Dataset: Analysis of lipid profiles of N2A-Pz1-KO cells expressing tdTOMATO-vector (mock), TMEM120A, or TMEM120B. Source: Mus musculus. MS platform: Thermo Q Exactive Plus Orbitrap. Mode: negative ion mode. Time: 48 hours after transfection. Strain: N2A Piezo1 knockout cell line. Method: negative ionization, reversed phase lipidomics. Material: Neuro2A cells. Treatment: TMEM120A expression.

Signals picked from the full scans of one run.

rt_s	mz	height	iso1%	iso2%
664	452.3040	6.9e4	-	-
664	399.2205	3.8e5	-	-
664	315.2091	3.4e5	30	-
664	407.2644	2.4e5	-	-
664	364.2100	2.3e5	-	-
664	250.9760	1.8e5	-	-
664	351.1674	1.3e5	-	-
664	520.3403	1.0e5	-	-
664	907.6792	7.6e4	-	-
664	426.3075	7.5e4	-	-
664	965.6837	6.9e4	-	-
664	508.3403	6.7e4	-	-
664	259.2344	6.5e4	-	-
664	371.2201	6.4e4	-	-
664	689.2494	4.8e4	-	-
665	383.2645	3.8e5	-	-
665	339.2093	3.4e5	24	44
665	376.2243	3.0e5	-	-
665	419.2274	2.9e5	-	-
665	325.2380	2.1e5	-	-
665	410.2391	1.7e5	-	-
665	344.2491	1.4e5	-	-
665	325.2744	1.4e5	-	-
665	401.2694	1.3e5	-	-
665	418.2311	1.3e5	-	-
665	454.2641	1.3e5	-	-
665	769.4632	1.1e5	-	-
665	364.2538	9.5e4	-	-
665	232.9752	8.8e4	-	-
665	303.3988	7.1e4	-	-
665	477.3427	7.1e4	-	-
665	363.1883	6.7e4	-	-
665	390.2396	5.2e4	-	-
665	279.3793	2.4e5	-	-
665	745.4613	1.9e5	-	-
665	357.2450	1.7e5	-	-
665	386.3273	1.7e5	-	-
665	505.2542	1.2e5	-	-
665	455.2605	1.2e5	-	-
665	417.2675	8.9e4	-	-
665	468.2419	8.6e4	-	-
665	511.2259	7.7e4	-	-
665	413.2360	7.2e4	-	-
665	437.2219	6.8e4	-	-
665	883.6794	6.1e4	-	-
666	425.2692	1.8e5	-	-
666	282.2427	1.6e5	-	-
666	396.2178	1.2e5	-	-
666	467.3144	1.0e5	-	-
666	766.4898	1.0e5	-	-
666	269.2121	1.0e5	-	-
666	368.2493	6.5e4	-	-
666	377.2172	6.3e4	-	-
666	664.4610	1.9e5	-	-
666	279.2830	1.4e5	-	-
666	459.2128	9.3e4	-	-
666	387.2528	6.5e4	-	-
666	501.1971	5.9e4	-	-
666	602.3434	5.7e4	-	-
666	638.4400	4.9e4	-	-
667	279.3836	2.1e5	25	-
667	317.2062	1.5e5	-	-
667	342.2492	1.2e5	-	-
667	400.2241	9.9e4	-	-
667	211.0975	7.9e4	-	-
667	367.2459	2.1e5	-	-
667	606.3770	1.8e5	-	-
667	447.2513	9.6e4	-	-
667	412.2529	6.8e4	-	-
667	331.2659	6.4e4	-	-
667	457.3325	5.8e4	-	-
667	464.3144	5.6e4	-	-
668	337.1912	2.0e5	-	-
668	347.2199	1.7e5	-	-
668	607.2445	1.7e5	-	-
668	429.2231	1.2e5	-	-
668	279.3613	5.2e4	-	-
668	343.2558	5.2e4	-	-
668	229.9693	4.9e4	-	-
668	389.2361	2.2e5	-	-
668	423.2513	2.1e5	31	-
668	808.5359	2.0e5	49	-
668	313.2203	1.6e5	-	-
668	419.1944	1.5e5	-	-
668	547.4726	7.5e4	-	-
668	252.0014	6.7e4	-	-
668	398.2764	5.9e4	-	-
668	293.1754	5.8e4	-	-
669	441.3219	3.1e5	30	-
669	587.2573	6.7e4	-	-
669	588.3280	6.4e4	-	-
669	208.9908	6.0e4	-	-
669	387.3306	5.7e4	-	-
669	420.2310	5.0e4	-	-
669	270.2520	1.0e5	-	-
669	205.0867	5.4e4	-	-
669	448.2728	4.8e4	-	-
670	447.3324	2.4e5	29	-
670	558.3564	1.4e5	33	-
670	526.2449	1.1e5	-	-
670	692.4132	5.8e4	-	-
670	242.1762	1.9e5	-	-
670	429.3005	1.0e5	-	-
671	217.0029	2.6e5	-	-
671	397.2571	6.0e4	-	-
671	292.2362	1.1e5	-	-
671	372.2608	8.5e4	-	-
671	461.3479	7.4e4	-	-
671	395.2739	6.6e4	-	-
671	422.2928	6.1e4	-	-
671	768.5054	5.5e4	-	-
672	373.2572	1.7e5	-	-
672	375.3113	7.1e4	-	-
672	299.0058	5.9e4	-	-
673	429.3219	5.6e4	-	-
673	227.0540	3.3e5	-	-
673	652.4192	9.6e4	51	-
674	609.4891	6.9e4	59	-
674	210.9865	5.6e4	-	-
674	431.2389	5.3e4	-	-
674	363.2206	5.2e4	-	-
674	349.2357	1.8e5	-	-
674	449.0415	7.6e4	-	-
674	718.4283	5.9e4	-	-
675	434.2765	2.9e5	27	53
675	493.2544	1.7e5	-	-
675	433.2801	4.7e4	-	-
676	508.3403	2.6e5	-	-
676	473.2670	5.2e4	-	-
676	469.0290	1.3e5	-	-
676	575.2575	7.1e4	-	-
676	493.3360	7.0e4	-	-
677	387.0259	3.1e5	-	-
677	285.0354	1.4e5	-	-
677	463.3637	9.6e4	-	-
677	373.0102	8.3e4	-	-
677	367.0384	1.1e5	-	-
677	206.0070	6.3e4	-	-
677	393.2616	5.2e4	-	-
677	551.0316	4.9e4	-	-
678	425.2362	1.1e5	-	-
678	387.2729	8.9e4	-	-
678	306.0263	5.8e4	-	-
678	455.0132	5.2e4	-	-
678	201.0254	1.1e5	-	-
678	291.0071	1.0e5	-	-
679	388.2922	6.7e4	-	-
679	412.2547	1.6e5	-	-
679	389.2888	1.6e5	-	-
679	352.2239	1.2e5	-	-
679	792.5051	7.2e4	-	-
679	563.2575	5.9e4	-	-
680	481.2542	1.2e5	-	-
680	410.2764	1.2e5	-	-
680	391.2661	9.8e4	-	-
680	428.3041	6.9e4	-	-
680	536.3618	6.8e4	-	-
680	396.2178	6.7e4	-	-
680	469.2551	6.3e4	-	-
680	315.1883	4.9e4	-	-
680	411.2728	2.4e5	-	-
680	341.2694	1.8e5	-	-
680	313.1912	1.3e5	-	-
680	607.4700	1.1e5	-	-
680	509.3438	8.4e4	-	-
681	636.4243	4.1e5	-	-
681	340.2101	2.3e5	-	-
681	536.4758	2.1e5	-	-
681	431.3373	1.7e5	-	-
681	395.1942	1.7e5	-	-
681	250.1449	1.4e5	-	-
681	689.4749	1.1e5	-	-
681	422.2134	8.8e4	-	-
681	204.0358	7.1e4	-	-
681	779.4662	2.1e5	-	-
681	557.4547	1.4e5	-	-
681	465.0086	1.3e5	-	-
681	490.8913	1.2e5	-	-
681	405.2229	8.8e4	-	-
681	467.3142	8.8e4	-	-
681	363.2621	6.5e4	-	-
682	359.2646	4.1e5	-	-
682	535.4725	3.6e5	-	-
682	492.3619	3.0e5	-	-
682	353.2172	1.9e5	-	-
682	345.2814	1.6e5	-	-
682	539.5032	1.4e5	-	-
682	426.8763	1.3e5	-	-
682	339.2422	3.9e5	-	-
682	297.1527	2.9e5	-	-
682	586.4917	1.3e5	-	-
682	975.6869	1.1e5	-	-
683	302.2414	1.8e5	-	-
683	680.4517	1.5e5	-	-
683	220.9905	1.1e5	-	-
683	561.4885	4.1e5	-	-
683	393.2675	2.9e5	-	-
683	305.0485	2.4e5	-	-
683	387.2567	2.2e5	-	-
683	475.2674	2.2e5	-	-
683	637.4277	1.9e5	-	-
683	430.8703	1.9e5	-	-
683	359.2971	1.6e5	-	-
683	238.0375	1.6e5	-	-
683	297.0045	1.5e5	-	-
683	628.6967	1.5e5	-	-
684	255.4939	1.7e5	-	-
684	429.2677	2.7e5	-	-
684	355.1578	2.6e5	-	-
684	254.9740	2.4e5	-	-
684	488.8943	2.0e5	-	-
684	456.2605	1.3e5	-	-
685	219.0302	4.1e5	-	-
685	323.2200	3.1e5	-	-
685	365.2249	2.5e5	-	-
685	502.2450	2.5e5	-	-
685	625.4831	2.4e5	-	-
685	484.2128	2.2e5	-	-
685	235.0222	1.9e5	-	-
686	811.6786	2.7e5	-	-
686	333.2452	2.6e5	-	-
686	698.4654	2.6e5	-	-
686	474.2709	2.4e5	-	-
686	266.1510	2.3e5	-	-
686	389.2556	2.1e5	-	-
686	256.3645	1.6e5	-	-
686	216.0382	3.5e5	-	-
686	893.6830	2.4e5	-	-
686	413.2219	1.8e5	-	-
687	340.2102	2.9e5	-	-
687	428.8733	2.8e5	-	-
687	306.0447	2.7e5	-	-
687	234.0258	2.6e5	-	-
687	341.2249	2.6e5	-	-
687	260.0451	2.5e5	-	-
687	624.4867	1.7e5	-	-
687	319.2554	1.6e5	-	-
687	440.3379	1.4e5	-	-
687	393.2773	3.9e5	-	-
687	432.2597	3.6e5	-	-
687	535.4611	2.9e5	-	-
687	687.5791	2.8e5	-	-
687	431.0477	1.9e5	-	-
687	403.3043	1.8e5	-	-
687	265.0301	1.7e5	-	-
688	583.2447	2.3e5	-	-
688	375.2728	1.8e5	-	-
688	395.1943	2.1e5	-	-
688	459.3799	1.9e5	-	-
688	377.2695	1.5e5	-	-
688	768.5412	1.3e5	-	-
689	255.1871	3.1e5	-	-
689	431.3372	2.2e5	-	-
689	536.3619	1.8e5	-	-
689	238.0375	1.3e5	-	-
689	331.2552	1.2e5	-	-
690	514.4818	1.9e5	-	-
690	680.4519	1.2e5	-	-
691	416.3571	2.6e5	-	-
691	320.2492	1.6e5	-	-
691	583.4704	2.3e5	-	-
691	617.3629	1.8e5	-	-
691	430.8703	1.8e5	-	-
691	661.4382	1.7e5	-	-
691	764.4744	1.4e5	-	-
691	227.0539	8.2e4	-	-
692	469.2545	1.0e5	-	-
692	399.2513	2.2e5	-	-
692	611.5730	1.9e5	-	-
692	492.3621	1.3e5	-	-
692	449.3478	1.1e5	-	-
692	489.3366	9.3e4	-	-
693	254.2206	1.6e5	-	-
693	277.1807	1.4e5	-	-
693	723.4771	2.5e5	39	-
693	356.2673	1.9e5	-	-
693	220.9905	1.4e5	-	-
693	608.3922	1.3e5	-	-
694	609.4863	4.0e5	-	-
694	367.2656	2.5e5	-	-
694	298.2830	2.1e5	-	-
694	401.3382	1.8e5	-	-
694	544.5319	1.3e5	-	-
694	370.2953	3.5e5	-	-
694	639.5566	2.7e5	56	-
694	294.2517	2.6e5	-	-
694	415.2648	2.6e5	-	-
694	401.2362	2.5e5	-	-
694	260.0451	1.5e5	-	-
694	311.4547	1.2e5	-	-
695	343.2724	3.3e5	-	-
695	353.1829	2.8e5	-	-
695	528.2606	2.3e5	-	-
695	457.2760	1.8e5	-	-
695	410.2763	3.1e5	-	-
695	570.5480	2.7e5	51	-
695	610.4899	1.8e5	-	-
695	596.4290	1.5e5	-	-
695	458.2756	1.5e5	-	-
695	211.0975	1.1e5	-	-
696	350.3098	2.4e5	-	-
696	561.4775	1.8e5	-	-
696	414.2693	1.7e5	-	-
696	280.9470	1.0e5	-	-
696	637.5885	1.7e5	-	-
696	327.2902	1.6e5	-	-
696	890.7300	1.6e5	-	-
697	835.3077	2.1e5	-	-
697	281.5484	1.1e5	-	-
697	366.2257	3.9e5	-	-
697	588.5073	3.4e5	-	-
697	435.2589	1.9e5	-	-
697	750.4980	1.9e5	-	-
697	456.2797	1.8e5	-	-
697	461.0143	1.7e5	-	-
697	655.4208	1.7e5	-	-
697	863.7117	1.6e5	-	-
697	400.2921	1.5e5	-	-
697	592.5298	1.5e5	-	-
697	665.5719	1.4e5	-	-
697	384.2800	1.0e5	-	-
698	429.3694	3.7e5	-	-
698	889.7264	2.3e5	-	-
698	421.2099	2.1e5	-	-
698	430.3729	2.1e5	-	-
698	551.5036	1.9e5	-	-
698	429.3198	1.8e5	-	-
698	459.2717	1.2e5	-	-
698	492.3453	1.0e5	-	-
698	284.2584	3.3e5	-	-
698	403.2850	3.1e5	-	-
698	339.2069	3.1e5	-	-
698	496.4366	3.0e5	-	-
698	359.2606	2.5e5	-	-
698	345.2813	1.3e5	-	-
698	259.9992	1.1e5	-	-
698	358.2641	9.3e4	-	-
698	596.4293	9.1e4	-	-
698	380.2284	8.2e4	-	-
699	371.3274	2.9e5	-	-
699	401.2885	2.8e5	-	-
699	344.2649	1.9e5	-	-
699	673.6000	1.7e5	-	-
699	439.2376	1.6e5	-	-
699	691.4908	1.5e5	-	-
699	394.3168	1.5e5	-	-
699	282.1022	1.4e5	-	-
699	837.2811	1.3e5	-	-
699	571.5516	1.2e5	-	-
699	831.4967	1.1e5	-	-
699	467.0055	1.0e5	-	-
699	437.2670	9.3e4	-	-
700	749.4947	3.2e5	-	-
700	345.2717	1.6e5	-	-
700	448.2288	1.6e5	-	-
700	447.2610	9.6e4	-	-
700	498.9695	7.9e4	-	-
700	284.2552	2.6e5	-	-
700	389.2786	1.8e5	-	-
700	971.7309	1.3e5	-	-
700	635.5019	1.1e5	-	-
701	417.3583	1.4e5	-	-
701	211.1339	1.1e5	-	-
701	422.2135	8.9e4	-	-
701	480.3539	7.7e4	-	-
701	281.1980	2.3e5	-	-
701	392.2552	1.1e5	-	-
701	432.8675	8.3e4	-	-
702	349.2357	3.1e5	-	-
702	419.2831	2.3e5	-	-
702	479.3857	2.3e5	-	-
702	385.2571	1.6e5	-	-
702	488.8944	1.2e5	-	-
702	367.2294	9.2e4	-	-
702	204.9421	8.0e4	-	-
702	463.2900	7.1e4	-	-
702	385.2802	4.1e5	-	-
702	453.3349	2.2e5	-	-
702	1056.5392	1.5e5	-	-
702	233.1546	1.4e5	-	-
702	503.2128	1.2e5	-	-
702	768.5417	1.0e5	-	-
702	497.4400	9.7e4	-	-
702	583.4701	9.2e4	-	-
703	403.2640	2.5e5	-	-
703	281.0961	2.4e5	-	-
703	465.0086	2.4e5	-	-
703	613.5202	2.1e5	-	-
703	463.3637	1.5e5	-	-
703	345.2724	1.3e5	-	-
703	281.3015	1.2e5	-	-
703	496.9725	8.5e4	-	-
703	674.6035	5.8e4	-	-
703	280.9488	5.8e4	-	-
703	340.2029	5.7e4	-	-
703	653.5707	4.8e4	-	-
703	425.2670	4.0e5	37	-
703	429.0505	3.3e5	-	-
703	630.3751	2.4e5	-	-
703	239.0598	9.3e4	-	-
